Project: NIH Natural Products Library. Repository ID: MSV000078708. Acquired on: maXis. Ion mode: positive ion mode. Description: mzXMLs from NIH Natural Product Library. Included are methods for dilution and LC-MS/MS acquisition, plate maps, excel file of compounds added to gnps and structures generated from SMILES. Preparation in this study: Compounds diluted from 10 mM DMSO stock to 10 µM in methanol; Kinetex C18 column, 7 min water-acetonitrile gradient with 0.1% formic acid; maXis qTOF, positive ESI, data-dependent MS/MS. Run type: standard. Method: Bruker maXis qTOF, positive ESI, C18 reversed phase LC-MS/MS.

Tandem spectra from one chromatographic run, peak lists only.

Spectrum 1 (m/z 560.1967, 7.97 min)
# MZ, Abund
107.055, 30
135.080, 57
162.130, 55
163.110, 72
197.083, 65
198.085, 33
207.125, 31
208.138, 40
236.127, 100
252.119, 33
254.137, 39
305.165, 81
336.139, 36
386.238, 37
388.247, 57
389.253, 36
446.244, 38
448.264, 38
498.356, 30
500.364, 78
501.374, 73
558.373, 70

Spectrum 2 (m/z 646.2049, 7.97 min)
# MZ, Abund
137.009, 56
171.116, 31
189.130, 48
205.085, 55
218.155, 46
223.098, 47
234.148, 63
262.143, 51
278.140, 32
280.135, 64
280.157, 39
290.249, 34
291.122, 34
391.305, 44
441.284, 51
474.284, 44
555.026, 34
586.411, 100
587.369, 48
587.418, 36
643.429, 46
644.415, 34

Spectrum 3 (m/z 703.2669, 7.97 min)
# MZ, Abund
162.120, 31
166.018, 37
184.890, 31
193.975, 34
227.964, 38
228.135, 41
311.013, 34
329.247, 35
382.806, 35
479.257, 69
480.272, 60
481.268, 34
591.387, 100
592.365, 36
592.399, 55
593.368, 35
661.443, 34
699.511, 42
699.964, 31
701.238, 32
701.407, 41
701.565, 32

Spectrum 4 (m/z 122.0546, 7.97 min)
# MZ, Abund
106.067, 100
107.073, 53
108.101, 8
112.953, 7
114.888, 23
120.072, 31

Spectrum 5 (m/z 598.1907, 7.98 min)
# MZ, Abund
133.086, 48
156.984, 61
173.971, 49
213.003, 45
251.090, 46
311.294, 51
371.163, 48
412.221, 46
421.232, 55
475.878, 48
505.345, 47
511.029, 57
515.398, 55
534.334, 51
537.938, 64
538.561, 59
552.371, 62
566.853, 69
578.110, 47
579.672, 47
595.387, 100
596.263, 45

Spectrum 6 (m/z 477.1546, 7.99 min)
# MZ, Abund
107.054, 9
116.051, 5
125.059, 36
126.064, 5
128.146, 5
135.047, 27
148.056, 5
152.919, 5
153.055, 100
154.059, 28
155.065, 5
171.066, 58
172.069, 10
172.116, 5
193.047, 7
253.063, 5
305.171, 19
343.136, 5
365.192, 52
366.194, 6
417.293, 19
418.305, 13

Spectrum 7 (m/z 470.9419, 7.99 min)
# MZ, Abund
107.048, 8
116.052, 43
117.056, 8
125.059, 17
128.142, 9
129.991, 7
135.041, 7
153.057, 23
171.085, 11
172.069, 8
172.115, 100
173.124, 18
184.887, 8
184.906, 8
188.053, 8
197.988, 8
203.009, 8
204.086, 10
209.080, 8
286.034, 12
331.183, 9
352.389, 10

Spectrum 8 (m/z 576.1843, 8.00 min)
# MZ, Abund
118.128, 49
122.062, 63
122.102, 52
133.082, 43
143.040, 48
184.103, 53
230.795, 51
307.123, 51
307.210, 61
321.147, 41
466.237, 40
473.307, 51
476.169, 45
498.381, 41
529.359, 46
532.859, 47
535.249, 44
556.120, 56
567.470, 67
573.399, 100
574.395, 79
574.428, 57

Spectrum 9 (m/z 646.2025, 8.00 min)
# MZ, Abund
155.026, 55
166.103, 55
188.141, 72
202.123, 53
215.103, 52
262.150, 54
284.167, 57
291.104, 100
298.155, 60
302.172, 55
320.146, 53
385.217, 57
414.256, 73
474.390, 53
478.328, 53
580.631, 69
586.415, 62
587.409, 61
623.034, 58
643.406, 53
643.458, 69
644.412, 61

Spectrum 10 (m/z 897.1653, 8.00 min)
# MZ, Abund
107.050, 38
149.060, 35
163.111, 85
205.128, 28
232.096, 17
282.814, 17
415.183, 36
416.172, 16
513.246, 18
552.736, 20
561.163, 17
563.229, 100
564.228, 46
619.291, 70
620.273, 27
621.279, 25
621.318, 21
675.354, 30
676.361, 30
711.280, 23
759.572, 21
823.414, 22

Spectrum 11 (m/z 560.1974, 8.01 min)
# MZ, Abund
107.042, 28
107.087, 33
121.105, 50
147.117, 28
162.126, 39
180.145, 27
184.896, 29
190.122, 33
196.832, 27
216.098, 35
236.129, 80
254.140, 38
305.172, 45
337.152, 34
388.244, 90
394.933, 27
448.263, 71
449.271, 55
498.351, 39
500.367, 100
501.373, 46
503.332, 31

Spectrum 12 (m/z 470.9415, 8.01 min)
# MZ, Abund
107.044, 8
110.879, 11
116.051, 52
118.043, 8
122.102, 7
125.062, 17
133.990, 8
140.891, 7
153.053, 21
154.054, 8
163.148, 8
170.105, 9
171.064, 8
172.116, 100
173.118, 10
203.128, 7
286.041, 9
360.211, 11
362.230, 13
373.460, 8
469.310, 11
469.364, 13

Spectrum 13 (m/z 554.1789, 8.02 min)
# MZ, Abund
134.059, 38
162.125, 42
163.115, 39
178.968, 42
188.029, 38
209.117, 42
227.204, 45
227.985, 56
234.107, 57
236.128, 43
252.125, 48
391.288, 100
392.285, 55
427.377, 41
463.477, 41
507.916, 42
535.006, 48
546.479, 41
551.351, 49
551.626, 40
552.342, 42
552.614, 47

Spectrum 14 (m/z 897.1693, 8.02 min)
# MZ, Abund
107.050, 62
121.066, 38
149.063, 26
158.968, 16
159.081, 16
163.112, 90
201.098, 16
205.122, 25
256.155, 17
379.216, 16
416.191, 16
457.180, 16
472.242, 16
563.225, 100
564.226, 23
619.293, 31
620.303, 36
621.326, 17
675.356, 60
676.354, 64
711.286, 19
829.564, 16

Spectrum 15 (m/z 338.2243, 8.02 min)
# MZ, Abund
108.084, 24
117.135, 26
128.107, 26
134.098, 27
222.127, 23
240.111, 30
256.261, 100
256.729, 26
258.268, 25
260.968, 14
262.143, 18
267.048, 27
297.145, 28
336.269, 31

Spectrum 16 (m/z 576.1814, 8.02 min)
# MZ, Abund
122.100, 46
151.039, 43
152.105, 35
165.091, 49
216.175, 42
231.048, 43
240.962, 37
242.845, 35
273.135, 43
281.099, 35
305.176, 38
323.809, 43
336.174, 45
353.151, 40
439.314, 41
477.320, 34
483.064, 39
527.058, 52
532.357, 38
573.407, 58
573.440, 100
574.298, 35

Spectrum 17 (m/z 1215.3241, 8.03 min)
# MZ, Abund
266.992, 40
293.182, 48
326.987, 57
430.907, 49
431.911, 67
466.206, 68
475.150, 40
488.187, 62
521.253, 57
562.856, 49
619.288, 41
746.442, 62
759.528, 57
759.569, 52
759.670, 49
760.567, 100
793.663, 97
816.466, 37
921.393, 49
1026.614, 48
1043.685, 44
1199.778, 41

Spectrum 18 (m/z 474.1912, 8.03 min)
# MZ, Abund
116.054, 61
117.058, 15
118.047, 25
123.080, 18
125.065, 15
153.000, 21
153.054, 78
154.060, 18
170.100, 15
172.114, 100
173.118, 28
174.092, 16
174.118, 19
210.082, 19
232.097, 15
287.181, 15
291.117, 20
362.224, 79
363.223, 15
365.189, 43
417.290, 22
449.893, 16

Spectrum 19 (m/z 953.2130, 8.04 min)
# MZ, Abund
107.048, 36
149.061, 36
163.111, 100
164.119, 28
177.151, 16
205.121, 35
217.105, 31
287.162, 18
337.123, 17
415.169, 35
417.193, 21
457.374, 17
563.221, 79
564.233, 43
619.288, 90
620.297, 40
675.350, 75
676.365, 29
712.275, 17
731.406, 52
732.408, 27
823.362, 17

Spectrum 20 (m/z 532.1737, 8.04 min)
# MZ, Abund
102.071, 100
134.091, 78
140.143, 68
244.128, 58
260.926, 40
329.238, 75
364.168, 55
366.130, 60
377.215, 60
448.256, 69
465.411, 51
472.289, 37
499.367, 65
500.065, 72
525.272, 80
526.386, 37
527.889, 48
528.562, 49
529.399, 62
529.756, 62
530.279, 38
530.383, 86

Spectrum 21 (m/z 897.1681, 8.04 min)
# MZ, Abund
107.050, 91
125.831, 14
149.028, 13
149.060, 37
163.113, 57
164.115, 15
205.127, 20
206.130, 14
219.175, 30
360.191, 15
454.268, 15
457.177, 24
471.230, 19
563.223, 100
564.223, 19
564.240, 23
619.292, 57
620.288, 67
675.356, 55
676.357, 18
767.332, 18
768.348, 15

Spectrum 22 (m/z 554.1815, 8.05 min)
# MZ, Abund
97.078, 32
128.953, 27
160.959, 31
197.976, 39
203.063, 33
234.108, 29
236.135, 31
279.154, 29
298.335, 27
303.159, 27
313.182, 35
333.246, 34
365.243, 35
391.280, 100
392.260, 45
393.297, 33
515.931, 28
551.337, 29
551.374, 27
551.954, 30
552.376, 34
552.649, 27

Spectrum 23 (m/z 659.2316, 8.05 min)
# MZ, Abund
120.838, 43
156.038, 39
172.118, 35
177.136, 36
224.133, 35
245.186, 35
265.138, 42
274.112, 37
289.154, 44
291.129, 40
329.131, 39
333.142, 100
381.274, 56
418.263, 36
443.319, 41
519.450, 42
547.335, 83
577.466, 70
599.444, 92
600.433, 52
628.390, 38
656.364, 36

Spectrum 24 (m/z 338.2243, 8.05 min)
# MZ, Abund
95.090, 60
111.082, 49
114.094, 56
135.114, 43
139.111, 56
167.148, 41
198.192, 36
240.155, 53
256.256, 100
257.274, 42
324.178, 31

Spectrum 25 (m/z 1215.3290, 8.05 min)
# MZ, Abund
157.069, 96
216.922, 69
225.040, 69
227.048, 75
282.937, 69
355.071, 96
371.095, 81
389.839, 73
410.235, 96
465.218, 77
470.876, 96
600.844, 65
615.337, 75
618.159, 79
743.557, 100
771.172, 67
898.441, 60
1063.127, 77
1069.444, 73
1127.955, 60
1212.225, 73
1212.370, 83

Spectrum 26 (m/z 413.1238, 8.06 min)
# MZ, Abund
124.988, 14
143.080, 16
145.997, 16
171.003, 31
172.115, 20
181.032, 16
182.048, 21
188.968, 17
189.016, 49
190.015, 15
190.899, 16
224.956, 16
225.103, 20
267.236, 16
289.845, 18
301.141, 100
302.144, 33
319.159, 15
336.067, 16
359.820, 14
367.288, 26
407.309, 18

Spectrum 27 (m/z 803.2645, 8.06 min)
# MZ, Abund
301.142, 13
413.265, 100
414.268, 22
415.269, 4

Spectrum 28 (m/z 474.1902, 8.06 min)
# MZ, Abund
116.053, 59
117.057, 20
128.145, 25
130.986, 23
162.018, 22
172.062, 25
172.115, 100
173.119, 39
200.868, 19
230.081, 21
239.972, 31
248.087, 27
249.065, 32
250.105, 19
288.033, 22
291.882, 18
305.133, 26
361.196, 36
362.197, 65
362.226, 78
363.146, 24
434.396, 18

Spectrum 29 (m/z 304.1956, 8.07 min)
# MZ, Abund
144.902, 26
182.080, 48
197.095, 36
212.233, 100
247.125, 28
262.165, 37
292.154, 29
302.158, 22

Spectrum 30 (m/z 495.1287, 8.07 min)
# MZ, Abund
137.134, 77
158.970, 90
173.043, 65
190.990, 92
193.080, 85
238.028, 94
260.723, 77
277.795, 87
282.221, 73
286.972, 71
305.095, 44
318.786, 67
352.106, 62
354.116, 54
359.146, 77
395.150, 62
435.226, 77
451.299, 100
476.363, 48
479.662, 73
493.221, 52
493.305, 96

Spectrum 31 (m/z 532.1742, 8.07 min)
# MZ, Abund
140.084, 57
140.145, 47
143.118, 61
158.970, 77
234.936, 46
240.145, 53
305.132, 51
318.804, 62
361.197, 76
417.303, 59
429.271, 51
472.310, 54
475.938, 69
487.320, 49
495.300, 95
519.064, 59
529.370, 100
529.379, 86
529.820, 82
530.242, 51
530.408, 88
530.464, 78

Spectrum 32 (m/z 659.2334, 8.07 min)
# MZ, Abund
151.032, 37
193.064, 36
221.158, 39
228.138, 56
246.146, 100
257.127, 49
262.191, 37
266.168, 36
269.144, 49
274.130, 58
275.148, 35
288.839, 36
292.151, 45
404.208, 38
465.341, 99
486.283, 39
487.303, 37
546.298, 51
572.167, 35
598.395, 61
599.403, 93
623.067, 37

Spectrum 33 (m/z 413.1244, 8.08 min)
# MZ, Abund
110.025, 18
119.003, 11
119.096, 13
127.959, 9
140.983, 14
143.008, 16
150.126, 13
167.024, 10
168.998, 11
171.011, 31
172.007, 11
174.086, 12
181.965, 10
189.015, 89
200.135, 10
219.094, 10
298.237, 10
301.140, 100
302.143, 31
326.188, 12
353.390, 10
411.330, 10

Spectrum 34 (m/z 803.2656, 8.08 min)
# MZ, Abund
301.140, 11
302.142, 4
413.266, 100
414.268, 23

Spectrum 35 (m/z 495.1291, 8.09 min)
# MZ, Abund
109.076, 63
147.059, 73
153.130, 84
172.114, 60
177.117, 100
222.988, 63
228.953, 63
266.969, 84
301.140, 53
301.214, 71
303.148, 55
331.207, 53
343.131, 53
343.788, 66
357.152, 55
363.184, 63
383.425, 56
413.308, 69
460.563, 53
480.477, 84
493.241, 68
493.298, 56

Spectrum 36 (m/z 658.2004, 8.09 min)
# MZ, Abund
146.069, 15
171.129, 19
192.141, 17
204.065, 17
228.142, 28
229.137, 24
246.146, 44
247.133, 22
256.218, 18
268.813, 15
274.145, 69
275.143, 24
292.155, 47
310.168, 24
426.259, 27
465.355, 16
486.280, 44
487.287, 20
546.306, 44
598.406, 100
599.429, 33
656.437, 22

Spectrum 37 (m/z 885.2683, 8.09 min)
# MZ, Abund
172.118, 10
182.021, 9
191.998, 10
224.193, 10
268.855, 8
287.981, 10
388.402, 8
413.266, 40
414.263, 15
437.184, 9
470.133, 8
474.090, 16
495.298, 100
495.355, 9
496.304, 21
497.337, 8
586.307, 9
634.867, 9
665.415, 8
700.794, 11
701.474, 10
712.438, 10

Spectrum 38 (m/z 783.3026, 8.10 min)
# MZ, Abund
124.087, 8
216.011, 9
219.177, 13
272.779, 9
279.158, 8
284.231, 8
294.871, 8
301.146, 14
328.792, 10
341.272, 10
391.277, 84
391.363, 9
392.279, 26
393.292, 32
393.822, 12
413.263, 100
414.267, 59
415.287, 11
563.222, 15
780.028, 15
780.517, 8
781.525, 11

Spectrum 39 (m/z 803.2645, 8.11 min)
# MZ, Abund
301.137, 12
413.266, 100
414.268, 24

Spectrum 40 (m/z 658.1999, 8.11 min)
# MZ, Abund
115.054, 30
150.131, 31
159.121, 35
219.133, 45
228.136, 46
246.150, 64
247.137, 46
274.142, 35
292.146, 63
334.162, 31
343.183, 38
426.258, 49
427.237, 33
486.278, 67
487.271, 58
538.373, 40
546.310, 57
547.311, 38
598.406, 100
599.415, 73
650.676, 35
656.466, 36

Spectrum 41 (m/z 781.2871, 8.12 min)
# MZ, Abund
123.089, 6
163.116, 7
171.007, 7
179.063, 7
182.970, 7
222.079, 7
265.142, 7
279.150, 11
287.178, 7
301.140, 10
346.773, 6
351.096, 7
391.282, 74
392.288, 26
409.425, 7
413.264, 100
414.264, 41
415.176, 7
507.144, 6
713.412, 7
714.465, 7
778.567, 10

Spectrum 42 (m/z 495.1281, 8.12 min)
# MZ, Abund
108.082, 100
116.056, 52
130.156, 55
132.876, 8
217.110, 69
232.096, 40
237.111, 68
242.105, 53
256.751, 40
287.799, 40
289.791, 82
297.873, 45
298.815, 63
317.196, 27
318.804, 66
375.203, 71
426.793, 34
427.225, 79
442.795, 48
479.213, 63
483.331, 61
493.309, 60

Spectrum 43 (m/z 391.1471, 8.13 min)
# MZ, Abund
121.027, 19
121.147, 21
122.034, 20
129.886, 9
133.100, 21
133.967, 12
148.991, 14
149.023, 100
150.028, 38
168.117, 14
258.815, 16
278.064, 17
278.947, 14
279.149, 18
280.172, 15
281.867, 13
282.271, 20
320.758, 12
321.132, 13
329.250, 16
376.156, 12
389.235, 13

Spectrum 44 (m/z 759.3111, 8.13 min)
# MZ, Abund
114.126, 6
122.099, 7
131.924, 7
149.046, 14
311.072, 7
360.028, 7
380.294, 6
391.281, 100
392.285, 22
423.203, 16
535.323, 25
535.631, 9
536.335, 14
544.479, 7
594.776, 7
647.442, 26
648.453, 8
649.464, 11
651.666, 6
757.485, 11
757.533, 15
759.302, 7

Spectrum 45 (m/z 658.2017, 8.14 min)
# MZ, Abund
150.122, 27
184.897, 27
200.141, 25
201.127, 34
228.140, 100
229.996, 28
246.147, 53
292.157, 52
293.168, 26
310.181, 25
310.964, 25
333.133, 29
374.159, 40
391.280, 25
403.208, 27
460.252, 51
468.301, 33
488.277, 29
517.256, 25
546.289, 37
572.376, 30
598.879, 25

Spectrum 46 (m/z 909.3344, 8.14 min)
# MZ, Abund
134.086, 76
135.005, 67
173.082, 74
175.136, 100
305.095, 74
350.168, 64
352.320, 71
393.237, 86
466.236, 72
503.239, 66
572.396, 79
573.391, 86
629.547, 57
694.041, 57
738.496, 71
759.557, 57
845.604, 67
891.219, 71
894.299, 64
905.638, 83
907.511, 64
907.630, 84

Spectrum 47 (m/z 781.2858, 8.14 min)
# MZ, Abund
107.051, 39
121.096, 43
158.963, 38
163.112, 44
171.007, 37
181.227, 37
222.079, 37
239.920, 41
249.113, 37
251.083, 37
256.046, 38
285.104, 47
391.279, 61
413.268, 100
493.283, 42
512.411, 37
541.354, 50
568.322, 40
619.278, 44
718.449, 46
777.558, 54
779.519, 79

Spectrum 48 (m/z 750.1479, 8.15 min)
# MZ, Abund
269.100, 6
631.437, 6
655.318, 4
693.345, 16
694.349, 8
695.343, 6
709.378, 100
710.379, 39
711.380, 52
712.383, 19
713.389, 8
747.499, 5

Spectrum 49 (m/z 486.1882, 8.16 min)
# MZ, Abund
109.103, 14
125.100, 8
200.998, 10
219.112, 10
237.120, 7
262.105, 17
262.143, 9
263.107, 9
271.102, 10
285.807, 10
373.425, 13
374.232, 100
375.229, 26
376.242, 8
387.309, 10
389.439, 7
416.438, 9
424.285, 7
431.167, 9
459.326, 7
483.292, 8
483.353, 8

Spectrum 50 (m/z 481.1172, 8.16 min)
# MZ, Abund
105.072, 73
106.072, 96
131.087, 64
147.995, 58
148.109, 64
159.953, 64
176.107, 71
177.106, 82
178.100, 82
222.114, 82
240.130, 76
288.120, 47
337.178, 65
393.210, 71
451.541, 100
460.261, 65
466.447, 64
477.012, 71
478.325, 89
478.465, 62
479.235, 85
479.318, 60

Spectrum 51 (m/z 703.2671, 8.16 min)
# MZ, Abund
134.082, 36
207.073, 37
212.925, 44
226.962, 39
453.192, 42
483.344, 36
490.423, 44
499.429, 38
535.330, 42
583.348, 36
591.370, 100
593.336, 40
601.913, 49
620.408, 41
626.570, 46
642.806, 39
661.535, 38
699.342, 47
699.474, 50
700.443, 38
701.375, 56
701.535, 37

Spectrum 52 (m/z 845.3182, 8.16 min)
# MZ, Abund
107.049, 53
115.994, 40
131.000, 48
160.087, 40
163.110, 40
190.106, 45
205.100, 65
215.070, 47
219.176, 41
235.102, 56
236.094, 53
262.078, 69
275.128, 43
279.086, 100
298.103, 40
298.189, 46
415.168, 50
431.217, 46
673.456, 50
731.526, 45
758.420, 41
786.590, 88

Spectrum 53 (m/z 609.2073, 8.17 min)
# MZ, Abund
117.064, 35
135.001, 36
200.953, 44
209.077, 45
242.960, 41
255.222, 45
266.121, 35
268.990, 44
299.066, 44
300.062, 39
310.304, 35
355.072, 54
419.221, 54
420.995, 37
441.209, 37
551.819, 41
552.417, 42
574.880, 47
577.373, 52
605.397, 38
605.434, 73
606.408, 100

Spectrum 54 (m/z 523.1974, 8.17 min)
# MZ, Abund
240.843, 15
270.329, 11
272.306, 12
298.347, 10
299.352, 11
333.384, 11
358.192, 10
369.206, 12
370.216, 13
383.304, 9
385.204, 11
391.287, 15
427.225, 14
447.262, 13
481.285, 100
482.291, 19
483.280, 11
491.561, 10
503.351, 10
507.517, 16
520.585, 12
521.380, 11

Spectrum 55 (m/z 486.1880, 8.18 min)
# MZ, Abund
135.119, 9
148.121, 11
149.130, 9
228.993, 8
244.100, 17
244.153, 8
262.105, 36
282.824, 10
308.837, 7
319.053, 7
319.369, 8
332.095, 7
373.044, 7
373.752, 7
374.229, 100
375.235, 29
376.237, 7
414.203, 7
432.048, 11
443.252, 9
445.908, 8
483.392, 10

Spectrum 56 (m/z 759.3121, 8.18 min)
# MZ, Abund
107.995, 16
128.062, 15
129.993, 17
173.098, 13
221.084, 14
265.966, 16
273.161, 14
349.231, 13
352.881, 14
359.081, 14
423.202, 24
517.318, 14
518.788, 15
535.319, 100
536.328, 35
537.339, 14
617.245, 15
647.441, 100
648.451, 42
649.474, 17
751.202, 14
757.533, 27

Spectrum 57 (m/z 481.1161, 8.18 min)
# MZ, Abund
96.079, 39
116.054, 52
121.096, 51
123.941, 36
131.094, 61
132.091, 39
140.148, 62
148.109, 57
149.094, 38
150.097, 72
167.102, 41
176.109, 40
177.105, 38
207.107, 41
221.170, 50
222.117, 100
260.113, 37
317.172, 48
344.867, 48
431.084, 39
478.486, 53
479.299, 47

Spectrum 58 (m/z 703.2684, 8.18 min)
# MZ, Abund
158.968, 57
159.968, 38
226.947, 33
255.203, 43
260.101, 39
292.981, 34
344.117, 40
390.177, 44
406.186, 35
415.809, 39
431.263, 53
479.262, 100
480.262, 33
513.132, 35
516.415, 34
554.112, 35
565.399, 38
591.385, 68
592.383, 48
612.388, 50
701.164, 36
701.518, 42

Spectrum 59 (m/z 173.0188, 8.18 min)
# MZ, Abund
110.986, 32
116.067, 30
131.078, 33
140.047, 8
144.073, 44
144.919, 25
145.084, 100
155.060, 19
156.078, 31
158.096, 41
159.093, 63
160.100, 46
171.113, 23

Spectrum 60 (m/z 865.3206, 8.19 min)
# MZ, Abund
176.030, 66
207.036, 51
215.076, 82
223.058, 57
233.074, 51
233.095, 71
241.090, 50
266.996, 52
311.111, 78
336.174, 56
353.278, 51
395.052, 51
417.291, 54
461.354, 50
471.101, 50
479.279, 62
519.364, 50
545.344, 49
660.813, 49
691.438, 60
861.582, 73
863.578, 100

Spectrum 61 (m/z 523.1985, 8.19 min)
# MZ, Abund
95.086, 85
145.015, 69
235.108, 87
236.101, 75
255.257, 63
266.160, 65
284.037, 75
293.152, 85
337.269, 65
369.111, 83
369.206, 75
371.144, 87
371.174, 100
387.328, 79
465.343, 85
475.721, 90
481.278, 67
481.312, 71
482.282, 81
507.181, 88
520.412, 65
521.380, 71

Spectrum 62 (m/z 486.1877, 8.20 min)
# MZ, Abund
149.074, 16
155.080, 18
184.890, 20
203.077, 23
244.165, 16
254.978, 19
262.106, 38
267.754, 14
274.155, 22
277.255, 19
345.237, 16
363.785, 18
365.171, 14
374.230, 100
375.233, 38
376.242, 22
377.262, 19
427.094, 14
428.073, 16
440.382, 16
483.366, 15
484.371, 17

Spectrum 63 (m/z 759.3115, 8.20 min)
# MZ, Abund
149.043, 15
216.941, 16
253.882, 13
293.067, 21
324.985, 19
347.237, 13
365.811, 13
400.916, 13
405.193, 20
416.044, 13
423.195, 32
427.336, 13
477.303, 14
518.326, 13
535.323, 38
536.328, 24
572.358, 12
647.449, 100
648.457, 38
649.466, 20
755.502, 17
757.504, 25
